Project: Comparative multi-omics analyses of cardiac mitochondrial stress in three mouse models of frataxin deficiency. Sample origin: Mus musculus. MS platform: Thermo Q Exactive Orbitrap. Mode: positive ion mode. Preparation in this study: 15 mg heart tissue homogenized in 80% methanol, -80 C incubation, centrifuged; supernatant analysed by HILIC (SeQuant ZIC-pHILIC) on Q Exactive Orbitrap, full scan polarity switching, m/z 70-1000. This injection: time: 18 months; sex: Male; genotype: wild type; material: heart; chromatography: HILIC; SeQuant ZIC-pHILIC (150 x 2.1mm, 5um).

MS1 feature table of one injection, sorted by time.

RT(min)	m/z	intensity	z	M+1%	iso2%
8.47	104.101	5.8e4	-	-	-
8.47	347.107	5.7e4	-	-	-
8.47	332.076	5.7e4	-	-	-
8.47	198.061	4.4e4	-	-	-
8.47	274.059	4.1e4	-	-	-
8.47	299.016	3.7e4	-	-	-
8.47	178.072	3.5e4	-	-	-
8.47	97.991	3.1e4	-	-	-
8.49	168.102	2.8e5	1	11	-
8.49	258.040	2.2e5	-	-	-
8.49	219.098	1.6e5	-	-	-
8.49	164.092	1.0e5	-	-	-
8.49	224.088	9.9e4	-	-	-
8.49	224.051	5.3e4	-	-	-
8.49	241.085	4.4e4	-	-	-
8.49	168.052	4.1e4	-	-	-
8.49	296.042	3.9e4	-	-	-
8.49	301.991	3.9e4	-	-	-
8.51	242.062	8.3e4	-	-	-
8.51	106.111	8.2e4	-	-	-
8.51	231.170	7.7e4	-	-	-
8.51	240.066	7.7e4	-	-	-
8.51	148.114	5.1e4	-	-	-
8.51	126.128	3.6e4	-	-	-
8.51	123.040	3.5e4	-	-	-
8.51	198.168	3.5e4	-	-	-
8.51	147.077	3.2e4	-	-	-
8.51	244.024	3.0e4	-	-	-
8.53	124.024	1.6e5	-	-	-
8.53	299.066	1.0e5	-	-	-
8.53	148.994	7.7e4	-	-	-
8.53	181.038	6.4e4	-	-	-
8.53	130.123	5.0e4	-	-	-
8.53	280.022	4.4e4	-	-	-
8.53	136.039	3.7e4	-	-	-
8.53	178.036	3.7e4	-	-	-
8.53	267.137	3.6e4	-	-	-
8.53	175.023	3.1e4	-	-	-
8.56	107.967	1.5e5	-	-	-
8.56	164.067	1.0e5	-	-	-
8.56	249.109	5.5e4	-	-	-
8.56	324.086	3.9e4	-	-	-
8.56	239.106	3.6e4	-	-	-
8.56	133.076	3.3e4	-	-	-
8.56	191.081	3.1e4	-	-	-
8.58	207.078	2.2e5	-	-	-
8.58	164.074	9.7e4	-	-	-
8.58	270.202	8.6e4	-	-	-
8.58	223.052	6.3e4	-	-	-
8.58	340.021	3.0e4	-	-	-
8.60	104.111	2.5e5	-	-	-
8.60	183.062	2.2e5	-	-	-
8.60	294.228	7.3e4	-	-	-
8.60	292.070	4.3e4	-	-	-
8.60	235.066	3.9e4	-	-	-
8.60	182.093	2.9e4	-	-	-
8.60	188.128	2.9e4	-	-	-
8.60	243.184	2.9e4	-	-	-
8.62	332.254	2.2e5	1	16	-
8.62	124.076	1.7e5	-	-	-
8.62	142.086	1.3e5	-	-	-
8.62	266.006	1.1e5	-	-	-
8.62	143.118	5.3e4	-	-	-
8.62	201.027	4.8e4	-	-	-
8.62	267.110	4.8e4	-	-	-
8.62	196.035	4.5e4	-	-	-
8.62	104.095	3.7e4	-	-	-
8.62	104.118	3.3e4	-	-	-
8.62	183.113	2.7e4	-	-	-
8.64	141.066	3.1e5	-	-	-
8.64	147.047	7.6e4	-	-	-
8.64	253.067	5.4e4	-	-	-
8.64	218.033	5.3e4	-	-	-
8.64	368.149	5.2e4	-	-	-
8.64	313.045	5.1e4	-	-	-
8.64	294.094	4.8e4	-	-	-
8.64	324.042	4.4e4	-	-	-
8.64	178.050	3.6e4	-	-	-
8.64	366.991	3.2e4	-	-	-
8.64	185.059	3.0e4	-	-	-
8.64	327.122	2.9e4	-	-	-
8.64	306.983	2.7e4	-	-	-
8.64	223.996	2.7e4	-	-	-
8.64	154.086	2.7e4	-	-	-
8.66	208.075	3.3e5	-	-	-
8.66	229.170	2.9e5	-	-	-
8.66	209.052	2.6e5	-	-	-
8.66	226.048	1.4e5	-	-	-
8.66	229.177	1.1e5	-	-	-
8.66	294.001	7.9e4	-	-	-
8.66	269.044	7.3e4	-	-	-
8.66	254.996	6.2e4	-	-	-
8.66	215.158	5.7e4	-	-	-
8.66	310.071	5.0e4	-	-	-
8.66	295.045	4.8e4	-	-	-
8.66	126.091	4.5e4	-	-	-
8.66	179.054	4.5e4	-	-	-
8.66	260.044	4.2e4	-	-	-
8.66	104.114	3.9e4	-	-	-
8.66	299.982	3.4e4	-	-	-
8.66	212.986	3.3e4	-	-	-
8.66	277.201	2.9e4	-	-	-
8.66	260.011	2.8e4	-	-	-
8.68	190.144	1.5e5	-	-	-
8.68	140.034	4.7e4	-	-	-
8.68	229.246	4.5e4	-	-	-
8.68	134.071	4.3e4	-	-	-
8.68	309.227	3.3e4	-	-	-
8.68	325.038	3.2e4	-	-	-
8.68	241.962	3.1e4	-	-	-
8.68	105.074	2.9e4	-	-	-
8.68	197.009	2.8e4	-	-	-
8.70	197.059	1.0e5	-	-	-
8.70	126.022	6.2e4	-	-	-
8.70	211.097	5.8e4	-	-	-
8.70	242.115	5.8e4	-	-	-
8.70	107.070	4.7e4	-	-	-
8.70	154.061	4.6e4	-	-	-
8.70	263.031	4.5e4	-	-	-
8.70	140.107	3.4e4	-	-	-
8.72	184.003	3.1e5	-	-	-
8.72	184.045	1.7e5	-	-	-
8.72	124.024	1.5e5	-	-	-
8.72	297.991	1.4e5	-	-	-
8.72	224.979	1.3e5	-	-	-
8.72	297.007	1.3e5	-	-	-
8.72	268.980	1.0e5	-	-	-
8.72	98.975	1.0e5	-	-	-
8.72	156.138	6.9e4	-	-	-
8.72	245.043	5.4e4	-	-	-
8.72	304.008	4.6e4	-	-	-
8.72	322.006	4.6e4	-	-	-
8.72	325.019	4.6e4	-	-	-
8.72	208.025	4.5e4	-	-	-
8.72	223.042	4.5e4	-	-	-
8.72	337.983	4.3e4	-	-	-
8.72	282.014	4.1e4	-	-	-
8.74	199.039	2.7e5	-	-	-
8.74	339.018	2.6e5	-	-	-
8.74	281.030	1.9e5	-	-	-
8.74	323.040	1.8e5	-	-	-
8.74	116.143	1.5e5	-	-	-
8.74	239.019	1.4e5	-	-	-
8.74	227.070	1.1e5	-	-	-
8.74	158.013	9.4e4	-	-	-
8.74	382.968	7.9e4	-	-	-
8.74	189.087	7.8e4	-	-	-
8.74	182.026	7.7e4	-	-	-
8.74	168.025	7.4e4	-	-	-
8.74	265.052	4.4e4	-	-	-
8.74	167.118	2.8e4	-	-	-
8.76	146.081	3.7e5	-	-	-
8.76	206.028	2.0e5	-	-	-
8.76	102.034	1.1e5	-	-	-
8.76	329.005	1.1e5	-	-	-
8.76	265.956	9.4e4	-	-	-
8.76	364.016	8.8e4	-	-	-
8.76	341.992	7.6e4	-	-	-
8.76	340.997	7.4e4	-	-	-
8.76	156.077	6.7e4	-	-	-
8.76	338.967	5.9e4	-	-	-
8.78	388.280	1.1e5	-	-	-
8.78	189.123	9.9e4	-	-	-
8.78	379.994	9.1e4	-	-	-
8.78	241.228	5.6e4	-	-	-
8.80	390.260	2.1e5	-	-	-
8.80	160.121	1.7e5	-	-	-
8.80	247.004	1.4e5	-	-	-
8.80	160.118	9.2e4	-	-	-
8.80	162.614	7.6e4	-	-	-
8.80	685.203	7.3e4	-	-	-
8.80	154.050	6.3e4	-	-	-
8.80	177.066	6.0e4	-	-	-
8.80	168.066	5.8e4	-	-	-
8.82	162.100	3.9e5	-	-	-
8.82	162.098	3.3e5	-	-	-
8.82	185.021	2.0e5	-	-	-
8.82	142.123	9.8e4	-	-	-
8.82	85.028	3.9e4	-	-	-
8.84	144.066	1.7e5	-	-	-
8.84	260.080	1.4e5	-	-	-
8.84	343.234	9.3e4	-	-	-
8.84	101.060	7.4e4	-	-	-
8.84	239.128	6.5e4	-	-	-
8.86	319.259	2.9e5	-	-	-
8.86	244.103	1.2e5	-	-	-
8.86	164.136	6.6e4	-	-	-
8.88	182.115	3.7e5	-	-	-
8.88	200.068	1.3e5	-	-	-
8.88	125.021	8.4e4	-	-	-
8.88	308.001	6.6e4	-	-	-
8.88	141.102	3.0e4	-	-	-
8.90	160.124	4.0e5	-	-	-
8.90	285.129	1.9e5	-	-	-
8.90	102.091	1.9e5	-	-	-
8.90	144.066	1.8e5	-	-	-
8.90	307.222	1.5e5	-	-	-
8.90	103.039	1.2e5	-	-	-
8.90	160.112	1.1e5	-	-	-
8.90	193.143	1.0e5	-	-	-
8.92	179.064	1.4e5	-	-	-
8.92	305.027	1.1e5	-	-	-
8.94	201.087	8.1e4	-	-	-
8.94	280.005	7.1e4	-	-	-
8.94	223.024	3.5e4	-	-	-
8.97	245.180	1.8e5	-	-	-
8.97	218.102	9.7e4	-	-	-
8.97	118.065	8.9e4	-	-	-
8.97	173.092	8.5e4	-	-	-
8.97	212.128	7.9e4	-	-	-
8.97	201.026	4.0e4	-	-	-
8.97	286.032	3.4e4	-	-	-
8.99	183.085	2.8e5	-	-	-
8.99	162.125	2.6e5	-	-	-
8.99	319.076	1.4e5	-	-	-
8.99	407.127	8.7e4	-	-	-
8.99	463.179	7.9e4	-	-	-
8.99	280.982	7.6e4	-	-	-
9.01	233.167	3.0e5	1	13	-
9.01	105.104	3.0e5	-	-	-
9.01	264.050	2.4e5	-	-	-
9.01	344.098	2.4e5	-	-	-
9.01	122.096	2.4e5	-	-	-
9.01	499.112	1.4e5	-	-	-
9.01	123.044	1.3e5	-	-	-
9.01	270.202	1.2e5	-	-	-
9.01	389.346	1.0e5	-	-	-
9.01	154.050	8.6e4	-	-	-
9.01	324.034	8.6e4	-	-	-
9.01	240.065	8.1e4	-	-	-
9.01	164.071	7.8e4	-	-	-
9.01	164.136	7.6e4	-	-	-
9.01	106.075	3.5e4	-	-	-
9.03	136.076	3.8e5	-	-	-
9.03	122.073	2.8e5	-	-	-
9.03	446.198	1.5e5	1	32	-
9.03	423.104	1.4e5	-	-	-
9.03	104.112	1.4e5	-	-	-
9.03	162.059	9.7e4	-	-	-
9.03	232.170	9.1e4	-	-	-
9.05	165.054	3.5e5	-	-	-
9.05	462.176	2.7e5	-	-	-
9.05	122.067	2.3e5	-	-	-
9.05	325.124	1.2e5	-	-	-
9.05	110.060	1.0e5	-	-	-
9.05	147.044	9.4e4	-	-	-
9.05	261.144	8.2e4	-	-	-
9.05	147.114	3.7e4	-	-	-
9.05	204.995	3.7e4	-	-	-
9.07	160.128	2.5e5	-	-	-
9.07	341.102	2.0e5	-	-	-
9.07	198.209	9.3e4	-	-	-
9.07	179.054	6.9e4	-	-	-
9.07	141.005	6.4e4	-	-	-
9.09	228.051	1.4e5	-	-	-
9.09	426.079	8.1e4	-	-	-
9.09	146.019	7.6e4	-	-	-
9.09	473.094	3.2e4	-	-	-
9.09	139.998	3.0e4	-	-	-
9.11	144.102	2.7e5	-	-	-
9.11	265.112	2.3e5	-	-	-
9.11	116.143	1.9e5	-	-	-
9.11	116.107	1.1e5	-	-	-
9.11	119.049	1.0e5	-	-	-
9.11	122.409	9.3e4	-	-	-
9.11	460.041	8.5e4	-	-	-
9.11	286.075	8.3e4	-	-	-
9.11	112.112	6.3e4	-	-	-
9.11	247.096	3.6e4	-	-	-
9.13	144.063	3.5e5	-	-	-
9.13	245.098	2.9e5	-	-	-
9.13	273.123	2.6e5	-	-	-
9.13	154.005	2.2e5	-	-	-
9.13	278.008	1.8e5	-	-	-
9.13	291.191	1.7e5	-	-	-
9.13	267.122	1.2e5	-	-	-
9.13	329.005	1.1e5	-	-	-
9.13	259.013	1.0e5	-	-	-
9.13	118.065	1.0e5	-	-	-
9.13	392.288	1.0e5	-	-	-
9.13	201.055	1.0e5	-	-	-
9.13	384.043	9.6e4	-	-	-
9.13	283.058	9.5e4	-	-	-
9.13	207.081	9.3e4	-	-	-
9.13	151.087	9.1e4	-	-	-
9.13	244.094	8.4e4	-	-	-
9.13	119.061	7.7e4	-	-	-
9.13	200.059	5.8e4	-	-	-
9.13	327.143	5.5e4	-	-	-
9.13	264.093	3.5e4	-	-	-
9.15	161.092	4.0e5	1	17	-
9.15	250.144	3.0e5	-	-	-
9.15	280.070	2.9e5	-	-	-
9.15	342.127	2.0e5	-	-	-
9.15	267.113	1.4e5	-	-	-
9.15	266.126	1.2e5	-	-	-
9.15	276.155	1.1e5	-	-	-
9.15	126.066	1.1e5	-	-	-
9.15	272.126	1.1e5	-	-	-
9.15	170.970	1.0e5	-	-	-
9.15	354.285	8.7e4	-	-	-
9.15	384.055	7.7e4	-	-	-
9.15	112.039	7.5e4	-	-	-
9.15	160.097	7.4e4	-	-	-
9.15	404.119	6.7e4	-	-	-
9.15	265.069	6.6e4	-	-	-
9.15	89.115	6.4e4	-	-	-
9.15	420.332	6.0e4	-	-	-
9.15	144.048	5.9e4	-	-	-
9.15	211.097	5.7e4	-	-	-
9.15	832.239	5.2e4	-	-	-
9.15	113.034	3.3e4	-	-	-
9.15	373.321	2.9e4	-	-	-
9.17	148.078	2.8e5	-	-	-
9.17	194.085	1.7e5	-	-	-
9.17	423.115	1.4e5	-	-	-
9.17	439.091	1.3e5	-	-	-
9.17	255.091	1.3e5	-	-	-
9.17	225.029	9.0e4	-	-	-
9.17	270.148	7.9e4	-	-	-
9.17	260.124	7.8e4	-	-	-
9.17	103.087	7.7e4	-	-	-
9.17	112.087	7.6e4	-	-	-
9.17	169.097	7.3e4	-	-	-
9.17	168.066	7.1e4	-	-	-
9.17	263.055	7.0e4	-	-	-
9.17	117.102	6.6e4	-	-	-
9.17	201.123	6.3e4	-	-	-
9.17	87.044	6.2e4	-	-	-
9.17	315.158	6.2e4	-	-	-
9.17	568.421	6.1e4	-	-	-
9.17	156.102	5.5e4	-	-	-
9.17	173.129	4.7e4	-	-	-
9.17	248.036	4.7e4	-	-	-
9.17	163.075	4.6e4	-	-	-
9.17	181.015	4.1e4	-	-	-
9.19	407.101	2.1e5	-	-	-
9.19	171.138	1.3e5	-	-	-
9.19	164.067	1.3e5	-	-	-
9.19	369.154	1.3e5	-	-	-
9.19	244.112	1.2e5	-	-	-
9.19	169.080	1.2e5	-	-	-
9.19	73.052	1.0e5	-	-	-
9.19	227.055	1.0e5	-	-	-
9.19	363.093	9.8e4	-	-	-
9.19	172.097	8.0e4	-	-	-
9.19	224.088	7.6e4	-	-	-
9.19	147.081	7.6e4	-	-	-
9.19	192.123	7.2e4	-	-	-
9.19	172.170	7.2e4	-	-	-
9.19	163.050	5.7e4	-	-	-
9.19	342.033	5.0e4	-	-	-
9.19	122.547	5.0e4	-	-	-
9.19	400.020	4.8e4	-	-	-
9.19	186.087	4.7e4	-	-	-
9.19	368.030	4.6e4	-	-	-
9.21	139.050	2.8e5	-	-	-
9.21	203.223	1.7e5	-	-	-
9.21	244.129	1.1e5	-	-	-
9.21	139.087	9.2e4	-	-	-
9.21	379.069	6.8e4	-	-	-
9.21	241.227	6.0e4	-	-	-
9.21	144.138	5.2e4	-	-	-
9.21	182.093	4.7e4	-	-	-
9.23	227.223	2.6e5	-	-	-
9.23	178.107	2.4e5	-	-	-
9.23	153.066	1.1e5	-	-	-
9.23	439.146	8.3e4	-	-	-
9.23	129.139	7.8e4	-	-	-
9.23	286.026	7.0e4	-	-	-
9.23	205.155	7.0e4	-	-	-
9.23	270.049	6.0e4	-	-	-
9.23	230.114	5.9e4	-	-	-
9.23	111.092	5.2e4	-	-	-
9.23	201.026	5.1e4	-	-	-
9.23	137.059	4.8e4	-	-	-
9.23	155.118	4.2e4	-	-	-
9.23	147.092	3.6e4	-	-	-
9.23	141.102	3.5e4	-	-	-
9.23	308.009	3.5e4	-	-	-
9.23	127.123	2.8e4	-	-	-
9.25	157.061	1.9e5	-	-	-
9.25	161.071	7.7e4	-	-	-
9.25	112.076	5.6e4	-	-	-
9.25	391.123	5.2e4	-	-	-
9.25	199.001	5.2e4	-	-	-
9.25	172.119	4.4e4	-	-	-
9.25	165.102	4.0e4	-	-	-
9.25	178.123	4.0e4	-	-	-
9.25	203.126	3.5e4	-	-	-
9.25	343.066	3.4e4	-	-	-
9.25	176.071	3.3e4	-	-	-
9.25	155.045	2.8e4	-	-	-
9.27	132.077	2.4e5	-	-	-
9.27	188.128	1.5e5	-	-	-
9.27	176.139	1.2e5	-	-	-
9.27	241.155	9.3e4	-	-	-
9.27	226.048	8.9e4	-	-	-
9.27	378.039	4.6e4	-	-	-
9.27	158.118	4.1e4	-	-	-
